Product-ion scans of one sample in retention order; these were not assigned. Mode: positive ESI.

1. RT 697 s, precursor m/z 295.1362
m/z        Intensität
116.968    59
134.978    7
195.036    100
196.039    4
237.083    90

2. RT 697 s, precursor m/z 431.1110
m/z        Intensität
116.968    17
195.036    73
237.083    100
431.108    8

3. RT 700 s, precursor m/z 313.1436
m/z        Intensität
59.064     6
91.056     80
105.030    11
149.024    100
187.031    5
205.086    24
217.020    4
226.986    7
266.083    4
269.034    17
295.084    10
295.225    5
296.181    5
313.142    30

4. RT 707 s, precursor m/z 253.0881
m/z        Intensität
59.063     43
116.969    72
134.979    7
195.037    100
253.089    12

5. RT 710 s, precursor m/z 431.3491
m/z        Intensität
116.968    17
195.036    74
237.083    100

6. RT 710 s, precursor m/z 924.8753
m/z        Intensität
369.351    25
625.585    12
651.604    100

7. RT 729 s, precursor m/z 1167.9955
m/z        Intensität
429.372    100
445.365    41
503.420    5
1167.995   89

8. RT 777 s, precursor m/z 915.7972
m/z        Intensität
59.063     5
195.035    1
253.086    1
721.484    12
808.576    1
830.536    1
830.566    1
833.598    1
855.503    2
855.750    1
898.767    1
915.808    100

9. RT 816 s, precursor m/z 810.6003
m/z        Intensität
184.073    10
509.457    1
523.470    1
537.486    7
551.500    3
565.514    1
616.181    1
627.539    1
725.557    1
751.524    2
751.573    1
793.555    1
793.645    1
810.594    100

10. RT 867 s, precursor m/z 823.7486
m/z        Intensität
59.063     3
523.477    6
524.476    10
549.489    14
550.492    24
551.508    7
552.511    9
564.511    2
577.508    2
578.517    11
640.599    2
763.545    4
763.578    1
764.597    5
764.637    1
806.735    1
823.750    100

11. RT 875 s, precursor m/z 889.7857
m/z        Intensität
59.064     5
695.549    1
695.592    2
804.534    3
804.560    2
807.569    1
829.568    1
831.690    1
831.712    1
889.791    100

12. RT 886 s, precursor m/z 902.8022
m/z        Intensität
601.516    4
603.533    74
605.546    4
902.812    100

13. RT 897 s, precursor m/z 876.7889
m/z        Intensität
575.499    2
577.516    43
579.531    4
602.516    2
603.532    29
876.797    100

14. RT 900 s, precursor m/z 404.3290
m/z        Intensität
59.063     12
223.064    4
299.927    4
341.311    7
343.961    7
363.078    7
369.299    100
387.320    10

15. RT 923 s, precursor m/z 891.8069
m/z        Intensität
59.063     6
592.527    2
806.562    5
809.576    1
831.485    2
891.805    100

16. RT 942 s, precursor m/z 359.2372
m/z        Intensität
136.923    1
181.920    1
196.981    1
217.019    11
238.999    17
240.987    2
254.976    1
256.962    3
257.970    4
267.266    1
296.963    1
298.953    7
299.013    12
315.033    1
317.016    1
341.305    4
342.097    20
359.239    100

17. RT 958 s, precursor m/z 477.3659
m/z        Intensität
59.063     100
195.035    78
217.015    39
223.027    34
259.063    25
269.024    31
283.229    25
314.987    50
345.094    36
356.958    23
356.997    35
372.953    52
416.959    32
416.980    41
417.048    88
417.067    32
417.151    25
460.274    26

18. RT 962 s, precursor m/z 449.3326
m/z        Intensität
59.063     100
116.969    10
195.037    24
196.038    12
197.038    16
232.979    8
239.000    14
254.979    11
272.971    9
284.966    7
344.997    10
361.031    15
368.339    7
373.061    12
387.075    13
388.976    14
389.013    8
405.026    7

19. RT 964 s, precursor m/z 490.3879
m/z        Intensität
100.114    57
116.969    11
195.034    43
196.038    20
237.082    45
238.088    57
295.139    13
296.134    13
430.013    13
430.048    9
430.124    7
430.251    7
432.110    14
432.120    8
455.340    17
473.245    9
473.288    9
490.388    100

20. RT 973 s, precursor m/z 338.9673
m/z        Intensität
98.975     29
116.966    6
158.996    37
159.035    6
177.011    7
195.035    8
218.956    6
219.020    15
219.055    12
220.030    6
237.081    6
239.039    6
256.964    83
278.910    12
279.039    30
281.089    14
320.955    7
338.967    100

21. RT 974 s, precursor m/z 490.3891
m/z        Intensität
83.088     9
100.112    54
116.968    11
195.037    55
196.038    15
237.084    64
238.084    66
254.093    9
295.134    8
296.137    20
296.202    9
342.022    11
369.996    8
386.008    9
432.112    7
432.133    10
455.337    20
490.384    100

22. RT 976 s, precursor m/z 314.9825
m/z        Intensität
86.099     18
98.977     17
128.954    11
150.969    14
159.030    12
194.957    12
195.045    15
213.959    16
219.092    11
227.026    20
232.991    35
254.976    27
254.999    15
255.054    18
256.962    36
298.243    15
298.271    12
314.984    100

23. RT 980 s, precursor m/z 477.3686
m/z        Intensität
59.063     64
195.035    25
217.015    32
223.024    19
259.060    18
283.221    19
314.989    12
356.936    38
356.991    14
365.106    11
372.942    31
372.989    9
374.936    11
398.966    11
416.981    37
417.050    80
460.272    24
477.369    100

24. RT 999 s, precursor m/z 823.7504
m/z        Intensität
59.063     4
523.468    5
524.475    7
549.483    9
550.486    23
551.502    5
552.504    9
564.507    3
578.520    7
578.549    2
640.583    1
745.521    1
763.547    10
763.933    1
764.605    2
765.643    3
779.959    2
823.747    100

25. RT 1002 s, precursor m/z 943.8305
m/z        Intensität
59.063     5
883.582    1
943.842    100

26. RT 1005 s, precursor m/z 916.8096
m/z        Intensität
59.062     4
195.031    1
253.087    1
722.467    3
722.507    4
749.464    1
821.468    2
821.481    1
839.469    4
851.520    6
881.561    4
899.549    1
899.561    2
916.811    100

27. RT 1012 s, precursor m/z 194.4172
m/z        Intensität
88.937     8
98.972     5
114.952    10
115.956    5
116.969    100
133.967    8
134.056    5
135.046    7
135.092    7
158.014    9

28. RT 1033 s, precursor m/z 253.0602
m/z        Intensität
59.063     41
116.968    75
134.979    6
195.036    100

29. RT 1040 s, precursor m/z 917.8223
m/z        Intensität
59.063     5
195.038    1
723.602    1
822.456    2
917.818    100

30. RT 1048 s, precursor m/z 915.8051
m/z        Intensität
59.062     5
253.088    1
721.457    2
721.501    9
721.604    1
855.835    1
915.809    100

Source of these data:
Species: Homo sapiens
This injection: time: about 3 weeks, before tenth ECT; material: blood plasma; method: QTOF positive mode; clinical group: treatment-resistant depression; treatment: electroconvulsive therapy
Project: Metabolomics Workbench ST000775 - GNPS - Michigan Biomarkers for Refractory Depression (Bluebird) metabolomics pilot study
